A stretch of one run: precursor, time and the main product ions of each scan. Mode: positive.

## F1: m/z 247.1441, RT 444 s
104.949 ... 9.7; 124.047 ... 100.0; 125.050 ... 5.6; 148.052 ... 29.0; 165.080 ... 4.9; 166.974 ... 5.0; 174.062 ... 4.1; 184.859 ... 15.2

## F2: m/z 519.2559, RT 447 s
104.948 ... 2.6; 134.964 ... 2.8; 160.983 ... 6.2; 181.053 ... 2.4; 184.859 ... 7.5; 186.965 ... 4.4; 191.006 ... 2.3; 200.833 ... 2.5; 251.117 ... 2.8; 268.982 ... 2.4; 291.144 ... 4.5; 517.370 ... 4.8; 517.425 ... 2.4; 519.255 ... 100.0

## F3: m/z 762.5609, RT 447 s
98.051 ... 32.4; 99.055 ... 4.9; 100.068 ... 100.0; 101.071 ... 8.6; 102.082 ... 4.4; 184.043 ... 3.2; 185.047 ... 3.9; 495.266 ... 2.9; 519.252 ... 7.9; 597.445 ... 8.0; 598.459 ... 4.1; 685.443 ... 16.0; 686.443 ... 2.8; 759.409 ... 2.7

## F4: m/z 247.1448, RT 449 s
83.012 ... 4.9; 104.949 ... 5.0; 107.019 ... 6.1; 124.047 ... 100.0; 125.049 ... 11.5; 148.052 ... 14.7; 149.053 ... 5.4; 165.083 ... 7.1; 184.860 ... 9.0

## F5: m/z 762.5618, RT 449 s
95.999 ... 3.6; 98.051 ... 35.7; 99.057 ... 3.0; 100.068 ... 100.0; 101.071 ... 3.4; 104.948 ... 3.5; 184.043 ... 4.6; 197.053 ... 2.6; 519.257 ... 4.8; 597.450 ... 2.6; 683.278 ... 3.6; 685.437 ... 10.6; 759.413 ... 2.5; 760.464 ... 2.9

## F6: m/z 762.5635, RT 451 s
98.051 ... 29.2; 100.068 ... 100.0; 101.073 ... 3.2; 102.085 ... 3.9; 160.989 ... 3.6; 184.045 ... 8.1; 249.088 ... 2.6; 519.254 ... 4.8; 677.523 ... 2.8; 685.436 ... 10.6; 759.465 ... 2.3; 759.569 ... 3.7

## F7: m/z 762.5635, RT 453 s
96.000 ... 4.3; 98.051 ... 21.5; 99.051 ... 3.8; 100.068 ... 100.0; 101.070 ... 7.1; 102.083 ... 3.4; 120.946 ... 3.1; 160.001 ... 3.1; 184.045 ... 3.1; 519.258 ... 6.4; 685.439 ... 16.5; 686.434 ... 5.3; 759.622 ... 3.0; 760.439 ... 3.9

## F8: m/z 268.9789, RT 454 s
104.948 ... 100.0; 134.967 ... 5.4; 184.862 ... 10.5; 186.969 ... 12.7

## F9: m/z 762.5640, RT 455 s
98.051 ... 35.4; 100.068 ... 100.0; 101.070 ... 5.8; 104.064 ... 3.3; 104.951 ... 3.9; 134.967 ... 2.9; 184.046 ... 6.6; 184.859 ... 3.1; 186.966 ... 4.2; 253.290 ... 3.8; 519.257 ... 6.3; 685.437 ... 21.2; 686.442 ... 7.3; 759.431 ... 6.5

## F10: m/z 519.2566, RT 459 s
104.947 ... 5.4; 120.944 ... 7.5; 134.964 ... 4.0; 159.999 ... 2.6; 184.861 ... 4.7; 186.966 ... 6.0; 235.112 ... 3.9; 237.015 ... 3.9; 517.283 ... 2.8; 517.375 ... 5.8; 517.462 ... 4.5; 519.258 ... 100.0

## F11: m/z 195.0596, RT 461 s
68.992 ... 2.4; 83.012 ... 2.6; 107.030 ... 4.0; 108.996 ... 8.1; 110.029 ... 16.2; 123.003 ... 10.6; 124.071 ... 2.7; 138.029 ... 100.0; 139.031 ... 6.5; 148.036 ... 2.5; 154.028 ... 2.3; 195.060 ... 34.2

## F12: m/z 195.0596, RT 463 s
83.011 ... 2.7; 110.029 ... 19.4; 123.003 ... 9.3; 136.076 ... 2.2; 138.029 ... 100.0; 139.034 ... 5.0; 195.061 ... 23.9

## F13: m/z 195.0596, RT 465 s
83.014 ... 11.2; 98.055 ... 2.5; 108.996 ... 4.1; 110.029 ... 30.3; 123.004 ... 17.9; 136.074 ... 2.3; 138.029 ... 100.0; 139.032 ... 8.4; 150.055 ... 2.5; 176.080 ... 2.4; 195.060 ... 32.3

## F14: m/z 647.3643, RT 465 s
156.954 ... 2.3; 181.051 ... 1.5; 239.070 ... 1.5; 337.089 ... 2.0; 459.221 ... 1.3; 608.421 ... 5.6; 609.417 ... 2.2; 644.486 ... 1.5; 645.365 ... 1.4; 645.469 ... 1.3; 645.542 ... 1.9; 647.364 ... 100.0

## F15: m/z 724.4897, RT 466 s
98.051 ... 7.5; 100.067 ... 24.1; 647.371 ... 2.2; 685.438 ... 100.0; 686.441 ... 44.5; 687.447 ... 7.8; 721.390 ... 2.5

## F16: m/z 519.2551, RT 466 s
160.988 ... 3.2; 181.050 ... 4.7; 184.858 ... 4.1; 195.067 ... 4.4; 337.079 ... 5.4; 437.184 ... 3.4; 517.382 ... 8.0; 519.259 ... 100.0

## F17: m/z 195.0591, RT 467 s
83.011 ... 12.4; 98.052 ... 2.7; 105.026 ... 3.7; 108.996 ... 7.1; 110.029 ... 33.1; 123.003 ... 24.3; 138.029 ... 100.0; 139.031 ... 6.0; 163.029 ... 2.8; 195.059 ... 24.9

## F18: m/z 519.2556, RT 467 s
120.948 ... 3.5; 160.985 ... 4.7; 176.035 ... 3.5; 186.965 ... 3.5; 251.101 ... 3.6; 269.105 ... 3.5; 277.964 ... 4.2; 291.098 ... 3.8; 299.148 ... 3.4; 517.355 ... 4.5; 519.259 ... 100.0

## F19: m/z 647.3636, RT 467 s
104.949 ... 7.7; 585.528 ... 7.3; 608.429 ... 15.0; 609.421 ... 12.9; 644.533 ... 5.1; 645.498 ... 7.1; 645.534 ... 7.3; 647.362 ... 100.0

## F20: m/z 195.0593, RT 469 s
83.010 ... 3.0; 95.003 ... 3.5; 98.052 ... 3.4; 106.021 ... 3.4; 108.995 ... 11.0; 110.029 ... 23.3; 123.002 ... 19.5; 124.005 ... 3.4; 138.029 ... 100.0; 139.036 ... 10.0; 149.076 ... 3.3; 195.060 ... 38.8

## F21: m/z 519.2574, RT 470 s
104.948 ... 5.9; 137.020 ... 3.7; 325.121 ... 3.3; 517.366 ... 3.3; 517.411 ... 3.9; 519.257 ... 100.0

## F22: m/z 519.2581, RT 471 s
160.988 ... 6.0; 184.860 ... 3.9; 186.966 ... 5.7; 193.051 ... 3.8; 401.260 ... 3.6; 517.262 ... 3.6; 517.321 ... 3.9; 517.370 ... 10.9; 517.470 ... 3.9; 519.258 ... 100.0

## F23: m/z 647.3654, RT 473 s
123.003 ... 5.8; 134.967 ... 9.7; 160.987 ... 5.9; 337.095 ... 5.9; 391.156 ... 6.1; 585.533 ... 14.9; 608.426 ... 100.0; 609.425 ... 30.7; 610.432 ... 7.0; 644.523 ... 6.1; 645.292 ... 8.3; 645.402 ... 6.3; 645.568 ... 15.3; 647.373 ... 85.3

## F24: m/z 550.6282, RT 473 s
120.949 ... 4.3; 123.007 ... 2.7; 184.859 ... 3.1; 186.968 ... 2.2; 209.057 ... 2.6; 237.013 ... 2.6; 255.099 ... 2.3; 307.135 ... 3.1; 323.142 ... 2.2; 335.168 ... 2.7; 446.403 ... 2.2; 469.308 ... 3.3; 550.628 ... 100.0

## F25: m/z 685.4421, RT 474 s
100.068 ... 1.3; 519.261 ... 1.6; 520.265 ... 0.7; 647.373 ... 0.6; 685.442 ... 100.0

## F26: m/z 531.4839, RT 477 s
104.947 ... 6.3; 160.986 ... 3.7; 176.982 ... 4.6; 184.859 ... 6.6; 186.967 ... 8.4; 200.835 ... 4.9; 337.092 ... 3.8; 529.451 ... 7.2; 531.483 ... 100.0

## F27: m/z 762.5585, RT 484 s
98.051 ... 30.8; 100.067 ... 100.0; 101.072 ... 5.3; 497.272 ... 2.5; 685.434 ... 14.7; 686.441 ... 2.6

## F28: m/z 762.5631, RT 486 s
95.998 ... 2.5; 98.053 ... 21.8; 100.068 ... 100.0; 101.070 ... 7.3; 102.087 ... 2.4; 685.438 ... 12.5; 686.438 ... 3.3

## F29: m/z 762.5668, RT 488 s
98.052 ... 27.2; 100.068 ... 100.0; 101.071 ... 8.9; 685.440 ... 18.8; 686.441 ... 2.8

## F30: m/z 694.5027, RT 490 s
439.198 ... 6.0; 495.265 ... 70.0; 496.268 ... 24.6; 551.328 ... 97.5; 552.332 ... 44.0; 553.336 ... 11.9; 607.396 ... 100.0; 608.398 ... 40.4; 609.400 ... 9.8; 639.503 ... 4.7; 663.460 ... 80.4; 664.462 ... 32.0; 665.463 ... 5.4; 691.527 ... 5.3

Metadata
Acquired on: impact HD
Study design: Bacterial strains (Paenibacillus peoriae, Pseudomonas fluorescens and an unknown Paenibacillus) were grown on ground coffee and sampled over a time course of 0 to 7 days. Coffee without inoculum serves as a matrix control.
Preparation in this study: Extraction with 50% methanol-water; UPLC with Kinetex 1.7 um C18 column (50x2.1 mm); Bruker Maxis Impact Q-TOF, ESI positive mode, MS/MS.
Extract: 50% methanol in water
Material: ground coffee culture extract
Run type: medium control
Time: day 0
Study: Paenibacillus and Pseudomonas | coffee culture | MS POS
